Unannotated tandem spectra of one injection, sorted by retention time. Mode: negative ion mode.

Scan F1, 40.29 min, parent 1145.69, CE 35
strong (>30%): 921.42 922.30 923.46 1041.18 1099.18
medium (5-30%): 760.08 924.50 982.71 1014.33 1081.45 1097.11 1098.54 1106.06 1126.46

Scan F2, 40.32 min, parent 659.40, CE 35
strong (>30%): 599.30 600.26
weak (<5%): 589.88 613.17

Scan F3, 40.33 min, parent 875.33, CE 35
strong (>30%): 727.80 828.78
medium (5-30%): 668.13 710.18 828.07
weak (<5%): 625.78 709.53

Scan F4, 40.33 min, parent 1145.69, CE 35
strong (>30%): 921.38 1041.17
medium (5-30%): 529.53 749.03 856.95 922.38 923.42 1078.67 1081.42 1088.38 1098.06 1098.83 1099.44 1107.40

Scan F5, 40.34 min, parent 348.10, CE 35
strong (>30%): 207.00 290.84 304.03
medium (5-30%): 305.08
weak (<5%): 208.08 278.80

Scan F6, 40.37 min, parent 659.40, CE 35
strong (>30%): 599.31 600.36

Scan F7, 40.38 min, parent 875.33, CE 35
strong (>30%): 727.81 828.86
medium (5-30%): 625.89 668.12 710.03 828.24

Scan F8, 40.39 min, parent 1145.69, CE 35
strong (>30%): 1041.25 1098.53
medium (5-30%): 920.85 921.52 1007.27 1077.64 1081.35 1099.38 1100.57 1107.30 1112.56 1128.23
weak (<5%): 923.38 1054.72

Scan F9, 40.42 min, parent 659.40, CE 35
strong (>30%): 599.33 600.32
weak (<5%): 589.83

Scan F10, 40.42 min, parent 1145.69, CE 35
strong (>30%): 1041.15 1099.04
medium (5-30%): 529.89 851.24 857.19 921.46 1051.60 1066.44 1077.29 1097.87 1100.11 1106.79 1117.12
weak (<5%): 1103.58

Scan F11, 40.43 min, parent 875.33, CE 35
strong (>30%): 727.79 828.72
medium (5-30%): 668.01 709.99
weak (<5%): 625.74

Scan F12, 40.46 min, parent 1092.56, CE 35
strong (>30%): 1046.28

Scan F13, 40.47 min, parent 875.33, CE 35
strong (>30%): 727.83 828.71
medium (5-30%): 668.14 709.97
weak (<5%): 625.70

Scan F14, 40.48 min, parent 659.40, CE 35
strong (>30%): 599.36 600.38

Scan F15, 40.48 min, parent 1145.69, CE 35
strong (>30%): 1041.34 1081.43 1098.32 1099.29
medium (5-30%): 857.41 921.59 922.45 1076.21 1100.20 1108.98 1110.26 1116.48 1117.33 1118.33

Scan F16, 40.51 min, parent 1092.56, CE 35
strong (>30%): 1046.29

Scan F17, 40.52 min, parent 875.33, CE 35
strong (>30%): 727.84 828.69
medium (5-30%): 625.71 668.19 709.96

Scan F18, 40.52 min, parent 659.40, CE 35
strong (>30%): 599.36 600.44

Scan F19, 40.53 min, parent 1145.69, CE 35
strong (>30%): 921.44 922.32 1041.36 1099.02
medium (5-30%): 857.14 884.53 923.43 924.41 943.69 1081.38 1097.97 1100.17 1105.87 1117.30

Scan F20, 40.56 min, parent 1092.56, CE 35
strong (>30%): 1046.24

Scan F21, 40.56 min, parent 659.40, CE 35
strong (>30%): 599.30 600.30

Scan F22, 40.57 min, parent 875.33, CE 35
strong (>30%): 727.76 828.75
medium (5-30%): 668.10 709.98

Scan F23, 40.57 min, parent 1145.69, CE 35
strong (>30%): 921.38 922.36 923.36
medium (5-30%): 1041.23 1098.71 1099.55
weak (<5%): 924.10 1108.86

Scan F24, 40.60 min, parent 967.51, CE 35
strong (>30%): 921.46
weak (<5%): 945.47

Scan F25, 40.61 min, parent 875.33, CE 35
strong (>30%): 727.90 828.64
medium (5-30%): 668.17 710.04 727.29
weak (<5%): 625.89

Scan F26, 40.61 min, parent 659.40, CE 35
strong (>30%): 599.33 600.31

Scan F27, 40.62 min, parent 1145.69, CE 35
strong (>30%): 921.25 922.29 923.39
medium (5-30%): 1041.19 1098.26
weak (<5%): 924.40 1099.08

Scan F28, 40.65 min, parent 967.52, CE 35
strong (>30%): 921.32
weak (<5%): 945.46

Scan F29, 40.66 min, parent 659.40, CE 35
strong (>30%): 599.36
medium (5-30%): 600.34

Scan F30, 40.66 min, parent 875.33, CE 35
strong (>30%): 727.85 828.72
medium (5-30%): 667.99 709.97
weak (<5%): 625.97

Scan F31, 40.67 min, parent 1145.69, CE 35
strong (>30%): 921.38 922.36
medium (5-30%): 923.46 1041.24 1081.45 1098.22 1099.02
weak (<5%): 924.33 1100.02

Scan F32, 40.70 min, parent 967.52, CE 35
strong (>30%): 921.32

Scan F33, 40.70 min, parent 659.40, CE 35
strong (>30%): 599.32 600.30

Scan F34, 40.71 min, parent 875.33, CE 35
strong (>30%): 727.82 828.70
medium (5-30%): 668.05 710.00
weak (<5%): 625.81

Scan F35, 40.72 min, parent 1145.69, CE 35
strong (>30%): 921.34 922.34 923.42 1041.14
medium (5-30%): 1081.38 1097.54 1098.50 1099.16
weak (<5%): 834.14 924.58 1052.69

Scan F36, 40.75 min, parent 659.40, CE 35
strong (>30%): 599.34 600.35
weak (<5%): 591.89 613.11

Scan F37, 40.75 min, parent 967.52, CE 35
strong (>30%): 921.41
medium (5-30%): 920.79
weak (<5%): 805.74

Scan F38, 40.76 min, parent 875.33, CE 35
strong (>30%): 727.84 828.79
medium (5-30%): 668.19 709.97 727.18 827.91
weak (<5%): 625.64

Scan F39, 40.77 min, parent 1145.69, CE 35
strong (>30%): 921.36 922.42 1041.30 1081.33 1099.15
medium (5-30%): 923.35 924.27 963.13 1066.06 1097.38 1098.40 1102.31
weak (<5%): 1101.21 1107.11

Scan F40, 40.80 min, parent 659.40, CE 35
strong (>30%): 599.29 600.25
weak (<5%): 589.93

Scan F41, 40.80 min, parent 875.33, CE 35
strong (>30%): 727.82 828.70
medium (5-30%): 668.08 709.93
weak (<5%): 625.78

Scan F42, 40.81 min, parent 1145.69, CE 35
strong (>30%): 921.30 1041.17
medium (5-30%): 662.55 922.28 923.36 1065.32 1066.54 1081.48 1097.38 1098.49 1099.10 1099.80 1110.04 1121.34

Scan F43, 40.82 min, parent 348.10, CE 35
strong (>30%): 206.93 290.83 303.99
medium (5-30%): 305.07
weak (<5%): 208.08 278.90

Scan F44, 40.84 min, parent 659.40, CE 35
strong (>30%): 599.26 600.32
weak (<5%): 635.76

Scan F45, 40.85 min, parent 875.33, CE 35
strong (>30%): 727.90 828.69
medium (5-30%): 625.73 668.16 709.95

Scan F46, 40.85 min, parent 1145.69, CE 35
strong (>30%): 922.05 1041.24 1098.09 1098.83
medium (5-30%): 605.10 823.62 849.26 921.07 924.33 982.60 1066.55 1081.43 1096.87 1128.28

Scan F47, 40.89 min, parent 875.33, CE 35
strong (>30%): 727.84 828.68
medium (5-30%): 668.22 709.99
weak (<5%): 625.82

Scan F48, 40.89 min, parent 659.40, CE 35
strong (>30%): 599.35
medium (5-30%): 600.32

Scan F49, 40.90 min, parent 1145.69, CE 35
strong (>30%): 1041.16 1098.84
medium (5-30%): 620.27 920.34 921.46 1011.58 1051.49 1064.79 1067.72 1081.39 1096.77 1097.80 1099.59 1115.42

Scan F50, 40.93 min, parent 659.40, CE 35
strong (>30%): 599.36 600.33

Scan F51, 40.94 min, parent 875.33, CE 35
strong (>30%): 727.82 828.75
medium (5-30%): 625.80 668.08 710.10
weak (<5%): 831.26

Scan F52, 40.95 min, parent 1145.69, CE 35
strong (>30%): 1041.22 1081.22 1098.28 1099.00
medium (5-30%): 743.98 833.44 834.42 857.21 981.31 1010.98 1075.52 1085.16 1097.11 1115.46

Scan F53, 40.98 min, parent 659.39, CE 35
strong (>30%): 599.30 600.32

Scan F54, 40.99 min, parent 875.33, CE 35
strong (>30%): 727.84 828.85
medium (5-30%): 668.13 709.94 727.22 828.23 831.36
weak (<5%): 625.70

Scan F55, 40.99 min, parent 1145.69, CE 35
strong (>30%): 1041.22 1098.65
medium (5-30%): 806.62 857.19 1081.36 1096.95 1099.44 1101.29 1104.49 1127.85
weak (<5%): 691.10 849.00 981.87 1107.22

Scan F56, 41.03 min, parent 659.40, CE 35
strong (>30%): 599.26 600.32

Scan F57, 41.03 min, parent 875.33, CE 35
strong (>30%): 727.81 828.70
medium (5-30%): 625.82 668.19 709.96 831.16

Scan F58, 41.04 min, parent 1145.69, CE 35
strong (>30%): 1041.24 1098.97
medium (5-30%): 501.06 980.88 1075.67 1081.19 1093.05 1096.82 1097.48 1099.93 1101.00 1120.15 1127.37 1128.91

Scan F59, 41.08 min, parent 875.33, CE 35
strong (>30%): 727.85 828.82
medium (5-30%): 668.12 709.95 727.20 828.16
weak (<5%): 625.91 831.16

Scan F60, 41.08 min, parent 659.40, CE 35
strong (>30%): 599.26 600.29

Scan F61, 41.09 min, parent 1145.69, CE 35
strong (>30%): 1040.75 1041.40 1098.97
medium (5-30%): 822.11 857.26 904.50 921.37 1080.26 1081.44 1091.06 1096.42 1097.37 1098.19 1123.18

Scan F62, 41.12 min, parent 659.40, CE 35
strong (>30%): 599.30
medium (5-30%): 600.30

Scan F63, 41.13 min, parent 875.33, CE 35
strong (>30%): 727.79 828.71
medium (5-30%): 625.70 668.11 710.06

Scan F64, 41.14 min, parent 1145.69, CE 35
strong (>30%): 1041.17 1081.38 1097.98 1098.75
medium (5-30%): 896.43 907.32 1041.85 1065.47 1093.63 1096.85 1099.57 1101.11 1106.93 1126.55

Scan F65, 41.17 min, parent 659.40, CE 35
strong (>30%): 599.32 600.34

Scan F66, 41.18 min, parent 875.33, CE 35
strong (>30%): 727.80 828.83
medium (5-30%): 668.15 709.96 828.23
weak (<5%): 625.68

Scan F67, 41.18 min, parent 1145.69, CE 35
strong (>30%): 1041.09 1081.39 1098.76
medium (5-30%): 460.96 857.10 937.96 983.13 1040.31 1076.26 1097.33 1100.26 1121.30
weak (<5%): 730.96 928.17

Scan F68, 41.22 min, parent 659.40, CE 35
strong (>30%): 599.33 600.42

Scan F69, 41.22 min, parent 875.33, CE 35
strong (>30%): 727.87 828.62
medium (5-30%): 668.11 709.97
weak (<5%): 625.62

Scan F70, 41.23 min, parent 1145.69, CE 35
strong (>30%): 1041.32
medium (5-30%): 857.48 1052.71 1081.23 1097.15 1098.73 1107.51 1113.35 1122.95
weak (<5%): 637.47 870.49 1065.88 1076.03 1099.44

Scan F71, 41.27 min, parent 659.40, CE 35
strong (>30%): 599.26
medium (5-30%): 600.29

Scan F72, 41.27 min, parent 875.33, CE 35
strong (>30%): 727.83 828.68
medium (5-30%): 668.22 709.98
weak (<5%): 625.79

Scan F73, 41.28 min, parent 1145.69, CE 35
strong (>30%): 1041.24 1081.23 1098.75
medium (5-30%): 628.20 854.36 857.31 921.52 1045.80 1063.24 1097.24 1099.90 1101.23 1101.84 1111.41

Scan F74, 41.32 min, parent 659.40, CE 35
strong (>30%): 599.26 600.28

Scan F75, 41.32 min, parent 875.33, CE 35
strong (>30%): 727.83 828.95
medium (5-30%): 625.83 668.15 710.08 828.25

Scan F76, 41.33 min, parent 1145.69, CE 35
strong (>30%): 1041.24
medium (5-30%): 991.95 1040.54 1052.50 1081.44 1097.16 1098.38 1099.17 1100.23
weak (<5%): 830.93 992.65 1007.87 1075.70 1077.93

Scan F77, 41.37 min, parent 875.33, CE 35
strong (>30%): 727.82 828.75
medium (5-30%): 668.19 710.12
weak (<5%): 625.79

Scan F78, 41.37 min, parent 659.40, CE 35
strong (>30%): 599.32 600.31

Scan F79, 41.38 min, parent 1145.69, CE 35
strong (>30%): 1041.16 1098.83
medium (5-30%): 789.22 857.43 1006.70 1081.32 1090.72 1097.20 1099.54 1101.19 1116.18
weak (<5%): 776.08 1041.85 1127.91

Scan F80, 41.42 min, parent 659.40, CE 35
strong (>30%): 599.33 600.26

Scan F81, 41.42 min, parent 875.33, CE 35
strong (>30%): 727.82 828.72
medium (5-30%): 625.74 668.11 709.95

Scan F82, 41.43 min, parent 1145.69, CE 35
strong (>30%): 1041.17 1099.07
medium (5-30%): 736.10 857.40 902.98 1076.66 1081.47 1098.27
weak (<5%): 817.87 921.63 963.29 1005.65 1021.40 1024.93

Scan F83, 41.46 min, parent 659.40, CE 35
strong (>30%): 599.28 600.35

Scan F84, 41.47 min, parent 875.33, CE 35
strong (>30%): 727.77 828.79
medium (5-30%): 668.17 709.98 828.18
weak (<5%): 625.86

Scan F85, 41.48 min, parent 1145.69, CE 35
strong (>30%): 1041.27 1098.74
medium (5-30%): 671.28 769.12 923.30 924.21 984.93 1070.67 1074.26 1081.23 1083.93 1088.68 1099.63
weak (<5%): 966.36

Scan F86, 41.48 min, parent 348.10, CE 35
strong (>30%): 207.02 290.90 304.05
medium (5-30%): 305.16
weak (<5%): 208.08 278.95

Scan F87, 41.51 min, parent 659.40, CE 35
strong (>30%): 599.30 600.33
weak (<5%): 613.37

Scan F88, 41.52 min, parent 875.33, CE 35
strong (>30%): 727.84 828.68
medium (5-30%): 668.16 709.91
weak (<5%): 625.82

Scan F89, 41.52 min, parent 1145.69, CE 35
strong (>30%): 1041.13 1081.39
medium (5-30%): 389.17 806.87 1077.84 1098.18 1099.19 1111.31 1124.85
weak (<5%): 1052.23 1107.21

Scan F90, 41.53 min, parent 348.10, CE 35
strong (>30%): 206.98 290.83 303.95
medium (5-30%): 305.10
weak (<5%): 207.97

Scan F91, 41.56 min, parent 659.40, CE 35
strong (>30%): 599.33 600.35
weak (<5%): 613.10
